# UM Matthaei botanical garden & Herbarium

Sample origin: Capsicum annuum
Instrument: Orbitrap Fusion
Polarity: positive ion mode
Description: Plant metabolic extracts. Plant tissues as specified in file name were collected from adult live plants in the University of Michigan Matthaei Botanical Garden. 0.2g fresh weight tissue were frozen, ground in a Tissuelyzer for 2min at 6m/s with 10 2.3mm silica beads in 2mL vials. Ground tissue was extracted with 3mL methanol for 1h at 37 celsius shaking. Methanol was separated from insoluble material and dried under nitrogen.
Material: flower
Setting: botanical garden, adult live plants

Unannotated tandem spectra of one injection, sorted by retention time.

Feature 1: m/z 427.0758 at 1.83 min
170.997:129
201.007:134
219.017:137
243.018:120
261.028:1000
265.023:163
279.038:567
291.037:225
321.048:403
427.075:258

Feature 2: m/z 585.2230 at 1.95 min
233.083:70
289.086:110
296.991:88
307.096:141
334.073:71
335.091:1000
337.299:149
353.102:626
453.306:63
455.547:65

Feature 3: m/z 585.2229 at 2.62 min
237.007:97
289.085:139
307.096:155
325.108:81
335.091:1000
337.231:61
353.102:680

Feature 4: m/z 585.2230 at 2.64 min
237.008:87
289.086:87
307.097:222
325.107:57
335.091:1000
337.173:43
353.102:735

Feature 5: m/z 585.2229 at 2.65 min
237.006:72
289.086:99
307.095:173
325.105:72
335.091:1000
337.157:57
337.191:65
337.236:42
353.102:686
525.803:46

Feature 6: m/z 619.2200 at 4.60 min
227.052:359
337.340:112
389.105:154
405.101:347
407.116:144
433.093:158
449.091:433
451.104:210
587.194:1000
619.221:553

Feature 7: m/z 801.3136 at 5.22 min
227.052:83
255.047:97
347.094:100
373.199:110
405.099:476
407.116:346
433.097:160
449.090:1000
451.105:498
801.309:257

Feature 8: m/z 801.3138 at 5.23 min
211.058:83
227.053:149
373.201:92
405.100:618
407.117:453
433.095:106
449.090:1000
451.105:452
617.063:85
801.320:298

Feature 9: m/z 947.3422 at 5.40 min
261.028:347
279.039:767
321.049:428
335.065:581
389.039:248
407.049:192
485.081:138
579.246:1000
741.294:275
785.289:138

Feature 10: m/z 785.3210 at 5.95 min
261.028:369
279.038:1000
302.057:75
321.049:359
335.064:444
389.038:285
407.050:127
451.106:92
467.073:89
579.247:294

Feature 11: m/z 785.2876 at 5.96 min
237.029:110
261.028:392
279.038:1000
321.049:391
335.064:438
389.040:250
407.051:98
451.106:63
467.075:86
579.246:377

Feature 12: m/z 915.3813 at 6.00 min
347.094:83
389.104:86
405.100:224
407.116:667
433.096:100
449.090:227
451.105:1000
709.339:161
753.329:366
915.381:440

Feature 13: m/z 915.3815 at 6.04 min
389.106:85
405.101:243
407.116:642
433.094:121
449.088:285
451.104:1000
709.332:128
753.333:370
871.383:110
915.381:399

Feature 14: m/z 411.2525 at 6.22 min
95.086:151
99.045:167
119.086:261
133.101:160
145.101:192
159.117:195
171.117:138
253.194:142
393.241:274
411.252:1000

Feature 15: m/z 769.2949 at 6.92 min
219.019:65
237.028:120
261.028:379
279.038:1000
302.055:74
321.049:420
335.064:484
389.039:288
407.047:148
563.252:436

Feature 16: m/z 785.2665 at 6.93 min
184.073:89
277.000:1000
295.010:175
337.021:111
344.992:89
362.999:345
397.043:180
405.010:142
423.020:393
483.040:212

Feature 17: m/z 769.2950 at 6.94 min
63.899:63
166.129:68
237.027:85
261.026:285
279.038:1000
321.050:345
335.064:457
389.039:208
407.050:112
563.252:477

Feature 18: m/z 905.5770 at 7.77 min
567.260:497
626.272:362
627.281:1000
905.578:554

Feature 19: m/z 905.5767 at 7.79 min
567.260:420
626.273:421
627.280:1000
905.577:625

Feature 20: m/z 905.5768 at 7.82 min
567.260:410
609.260:43
626.272:419
627.280:1000
905.577:585

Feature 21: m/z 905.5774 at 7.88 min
567.259:489
595.257:48
626.272:399
627.280:1000
905.577:676

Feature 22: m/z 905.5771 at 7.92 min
567.259:478
595.253:51
626.272:410
627.280:1000
905.577:585

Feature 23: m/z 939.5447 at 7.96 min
556.197:71
569.202:40
597.197:109
629.224:878
647.234:45
661.250:1000

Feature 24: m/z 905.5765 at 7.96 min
567.260:463
595.255:44
626.271:424
627.281:1000
905.577:664

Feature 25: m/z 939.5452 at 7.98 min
556.195:679
569.200:57
597.203:65
629.223:1000
661.249:517

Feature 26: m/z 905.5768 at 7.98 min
567.260:526
595.255:57
609.266:41
626.272:392
627.281:1000
905.578:646

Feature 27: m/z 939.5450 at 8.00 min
556.195:856
569.203:61
597.205:44
629.224:1000
661.250:181

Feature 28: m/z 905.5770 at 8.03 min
539.258:43
567.259:479
626.273:413
627.280:1000
905.576:610

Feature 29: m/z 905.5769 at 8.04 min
567.259:442
626.272:359
627.280:1000
905.578:687

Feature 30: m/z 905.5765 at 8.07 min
567.259:486
626.272:413
627.281:1000
905.576:533

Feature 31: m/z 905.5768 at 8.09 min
567.261:518
595.253:48
609.265:45
626.273:455
627.280:1000
905.575:647

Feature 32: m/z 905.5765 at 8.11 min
567.259:487
609.266:48
626.271:374
627.280:1000
905.577:619

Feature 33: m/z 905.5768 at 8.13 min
539.257:43
567.260:547
595.253:60
626.272:448
627.280:1000
905.575:602

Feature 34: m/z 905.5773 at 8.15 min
539.259:42
567.260:476
595.253:54
609.265:56
626.272:459
627.281:1000
905.576:590

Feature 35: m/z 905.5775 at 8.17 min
567.259:526
595.257:57
609.268:46
626.272:454
627.280:1000
887.552:59
905.576:735

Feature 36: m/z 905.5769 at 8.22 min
567.259:237
609.268:34
626.272:221
627.280:529
887.560:57
905.576:1000

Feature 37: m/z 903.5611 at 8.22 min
537.249:287
538.257:253
565.245:269
581.276:108
607.254:246
624.253:220
625.264:968
870.568:124
885.549:372
903.557:1000

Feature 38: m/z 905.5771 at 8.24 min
567.259:224
609.267:37
626.271:205
627.280:501
887.560:42
905.575:1000

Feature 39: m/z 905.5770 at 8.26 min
566.247:47
567.260:504
595.258:81
609.265:53
626.272:401
627.281:1000
627.386:46
905.575:693

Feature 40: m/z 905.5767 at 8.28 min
539.260:21
567.259:182
609.265:32
626.272:213
627.280:489
887.555:44
905.575:1000

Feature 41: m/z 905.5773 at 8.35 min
538.258:43
566.247:50
567.259:458
609.266:54
626.273:411
627.281:1000
627.386:46
905.575:714

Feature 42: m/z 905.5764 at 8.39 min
566.247:44
567.260:442
626.271:427
627.280:1000
905.577:674

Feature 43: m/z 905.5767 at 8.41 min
567.258:540
609.272:48
626.272:407
627.280:1000
905.574:791
